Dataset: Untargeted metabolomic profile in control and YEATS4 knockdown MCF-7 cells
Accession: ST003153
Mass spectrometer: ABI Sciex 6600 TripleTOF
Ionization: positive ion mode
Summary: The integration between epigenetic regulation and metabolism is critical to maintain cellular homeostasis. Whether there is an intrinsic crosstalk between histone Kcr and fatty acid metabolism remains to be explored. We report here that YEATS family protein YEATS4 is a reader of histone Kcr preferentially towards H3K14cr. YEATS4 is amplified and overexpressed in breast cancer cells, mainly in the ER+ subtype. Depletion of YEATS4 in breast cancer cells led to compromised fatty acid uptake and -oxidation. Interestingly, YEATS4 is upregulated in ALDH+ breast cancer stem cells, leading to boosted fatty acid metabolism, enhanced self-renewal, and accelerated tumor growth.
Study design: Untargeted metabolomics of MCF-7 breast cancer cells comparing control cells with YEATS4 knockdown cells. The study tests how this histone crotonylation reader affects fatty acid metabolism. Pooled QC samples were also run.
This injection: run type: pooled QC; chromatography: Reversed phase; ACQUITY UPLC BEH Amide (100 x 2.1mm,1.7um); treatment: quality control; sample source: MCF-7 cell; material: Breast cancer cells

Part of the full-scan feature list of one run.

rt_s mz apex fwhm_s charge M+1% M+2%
350 147.081 1.0e6 4 1 4 -
350 84.047 5.1e5 4 1 3 -
350 169.064 1.9e5 5 - - -
350 151.053 8.4e4 5 - - -
350 152.037 6.2e4 5 1 5 -
350 695.224 4.1e4 4 1 25 5
350 863.282 2.6e4 4 1 29 -
350 101.074 2.5e4 3 - - -
350 331.106 1.8e4 4 - - -
352 110.111 3.7e4 3 1 6 -
352 93.084 2.5e4 3 1 4 -
353 106.053 2.5e4 4 1 5 -
354 745.455 8.8e5 3 1 34 7
354 767.436 4.4e4 3 1 34 8
354 241.164 2.1e5 4 1 10 1
356 146.123 2.0e6 4 - - -
356 87.047 2.1e4 4 - - -
358 385.144 2.0e4 4 1 19 6
360 156.082 4.6e5 5 1 5 -
360 83.063 1.7e4 6 - - -
361 110.075 3.1e5 5 1 4 -
361 178.065 3.0e4 6 - - -
362 349.132 8.5e4 3 1 13 4
362 448.160 3.8e4 3 1 13 -
362 118.090 1.6e4 4 - - -
363 160.139 5.6e5 3 1 8 -
363 705.277 2.9e4 2 1 26 7
364 258.121 1.4e7 5 1 6 1
364 515.234 9.5e5 3 1 16 4
364 794.333 5.1e5 4 1 26 6
364 772.350 9.2e4 3 1 32 7
364 810.305 4.0e4 4 1 38 -
364 665.773 3.6e4 4 2 47 -
364 184.079 2.4e4 5 - - -
364 257.334 2.2e4 5 - - -
364 554.190 2.0e4 6 - - -
364 523.219 1.9e4 5 1 24 -
364 277.094 1.8e4 3 - - -
364 534.207 1.6e4 3 2 34 -
365 104.110 2.3e5 5 1 6 -
